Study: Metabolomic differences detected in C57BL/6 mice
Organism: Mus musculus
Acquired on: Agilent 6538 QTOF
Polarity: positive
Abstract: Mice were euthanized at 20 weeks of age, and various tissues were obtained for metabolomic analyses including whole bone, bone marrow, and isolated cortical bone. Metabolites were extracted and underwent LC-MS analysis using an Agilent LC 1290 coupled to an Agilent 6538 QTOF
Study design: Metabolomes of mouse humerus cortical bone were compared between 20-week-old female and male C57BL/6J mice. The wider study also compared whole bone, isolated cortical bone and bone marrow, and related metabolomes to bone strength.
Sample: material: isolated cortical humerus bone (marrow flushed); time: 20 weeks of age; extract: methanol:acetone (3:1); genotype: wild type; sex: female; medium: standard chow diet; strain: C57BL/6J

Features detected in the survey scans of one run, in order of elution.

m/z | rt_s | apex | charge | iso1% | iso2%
542.919 | 1365 | 1.2e3 | - | - | -
615.820 | 1365 | 1.2e3 | - | - | -
410.847 | 1366 | 3.3e3 | - | - | -
709.819 | 1366 | 2.8e3 | - | - | -
616.804 | 1366 | 2.0e3 | - | - | -
820.762 | 1366 | 1.9e3 | - | - | -
172.089 | 1366 | 1.2e3 | - | - | -
615.828 | 1366 | 1.2e3 | - | - | -
204.058 | 1366 | 1.1e3 | - | - | -
507.324 | 1368 | 1.6e3 | - | - | -
971.726 | 1368 | 1.5e3 | - | - | -
463.296 | 1368 | 1.4e3 | - | - | -
871.796 | 1368 | 1.3e3 | - | - | -
735.821 | 1368 | 1.2e3 | - | - | -
604.780 | 1368 | 1.1e3 | - | - | -
530.855 | 1369 | 3.5e3 | - | - | -
625.854 | 1369 | 2.7e3 | - | - | -
588.807 | 1369 | 1.6e3 | - | - | -
1117.744 | 1369 | 1.5e3 | - | - | -
742.752 | 1369 | 1.4e3 | - | - | -
767.773 | 1369 | 1.3e3 | - | - | -
915.779 | 1369 | 1.1e3 | - | - | -
583.873 | 1370 | 3.1e3 | - | - | -
106.955 | 1370 | 2.6e3 | - | - | -
981.764 | 1370 | 2.2e3 | - | - | -
557.874 | 1370 | 2.1e3 | - | - | -
955.757 | 1370 | 1.7e3 | - | - | -
846.785 | 1370 | 1.3e3 | - | - | -
274.876 | 1370 | 1.2e3 | - | - | -
614.810 | 1372 | 3.3e3 | - | - | -
776.790 | 1372 | 1.8e3 | - | - | -
779.798 | 1372 | 1.4e3 | - | - | -
878.727 | 1372 | 1.3e3 | - | - | -
718.845 | 1373 | 2.6e3 | - | - | -
600.843 | 1373 | 2.0e3 | - | - | -
1023.746 | 1373 | 1.5e3 | 1 | 82 | -
1049.743 | 1373 | 1.5e3 | - | - | -
699.792 | 1373 | 1.2e3 | - | - | -
447.894 | 1375 | 3.9e3 | - | - | -
295.147 | 1375 | 3.1e3 | - | - | -
762.809 | 1375 | 3.0e3 | - | - | -
684.795 | 1375 | 2.4e3 | - | - | -
213.139 | 1375 | 2.4e3 | - | - | -
913.774 | 1375 | 2.1e3 | - | - | -
394.883 | 1375 | 2.0e3 | - | - | -
829.804 | 1375 | 2.0e3 | - | - | -
489.882 | 1375 | 1.9e3 | - | - | -
996.721 | 1375 | 1.8e3 | 1 | 62 | -
505.860 | 1375 | 1.8e3 | - | - | -
724.768 | 1375 | 1.7e3 | - | - | -
1134.715 | 1375 | 1.3e3 | - | - | -
104.104 | 1376 | 5.8e3 | - | - | -
818.770 | 1376 | 3.6e3 | 1 | 33 | 70
116.106 | 1376 | 3.3e3 | - | - | -
777.799 | 1376 | 2.6e3 | - | - | -
792.758 | 1376 | 2.1e3 | - | - | -
1064.710 | 1376 | 1.6e3 | - | - | -
939.784 | 1376 | 1.4e3 | - | - | -
1039.721 | 1376 | 1.4e3 | - | - | -
410.854 | 1377 | 3.2e3 | - | - | -
709.810 | 1377 | 2.7e3 | - | - | -
888.755 | 1377 | 2.6e3 | - | - | -
1024.729 | 1377 | 1.9e3 | - | - | -
872.810 | 1377 | 1.8e3 | - | - | -
1049.752 | 1377 | 1.7e3 | - | - | -
165.135 | 1377 | 1.6e3 | - | - | -
1127.751 | 1377 | 1.2e3 | - | - | -
1066.716 | 1377 | 1.2e3 | - | - | -
1228.688 | 1377 | 1.2e3 | - | - | -
354.892 | 1379 | 3.6e3 | - | - | -
734.812 | 1379 | 2.8e3 | - | - | -
761.820 | 1379 | 2.3e3 | - | - | -
860.746 | 1379 | 1.9e3 | - | - | -
928.738 | 1379 | 1.7e3 | - | - | -
149.110 | 1379 | 1.6e3 | - | - | -
1117.734 | 1379 | 1.6e3 | - | - | -
1066.739 | 1379 | 1.5e3 | - | - | -
164.925 | 1379 | 1.4e3 | - | - | -
528.902 | 1379 | 1.4e3 | - | - | -
291.110 | 1379 | 1.3e3 | - | - | -
656.792 | 1379 | 1.2e3 | - | - | -
113.105 | 1379 | 1.2e3 | - | - | -
682.794 | 1380 | 3.8e3 | - | - | -
462.862 | 1380 | 2.4e3 | - | - | -
1090.717 | 1380 | 2.3e3 | 1 | 59 | -
557.866 | 1380 | 1.9e3 | - | - | -
369.252 | 1380 | 1.8e3 | - | - | -
312.033 | 1380 | 1.8e3 | - | - | -
1170.734 | 1380 | 1.5e3 | - | - | -
871.809 | 1380 | 1.3e3 | - | - | -
422.875 | 1381 | 5.1e3 | - | - | -
546.823 | 1381 | 3.4e3 | - | - | -
954.744 | 1381 | 2.8e3 | - | - | -
734.802 | 1381 | 2.7e3 | - | - | -
394.876 | 1381 | 2.3e3 | - | - | -
379.913 | 1381 | 2.1e3 | - | - | -
1226.690 | 1381 | 1.8e3 | - | - | -
153.120 | 1381 | 1.5e3 | - | - | -
337.097 | 1381 | 1.5e3 | - | - | -
355.279 | 1381 | 1.4e3 | - | - | -
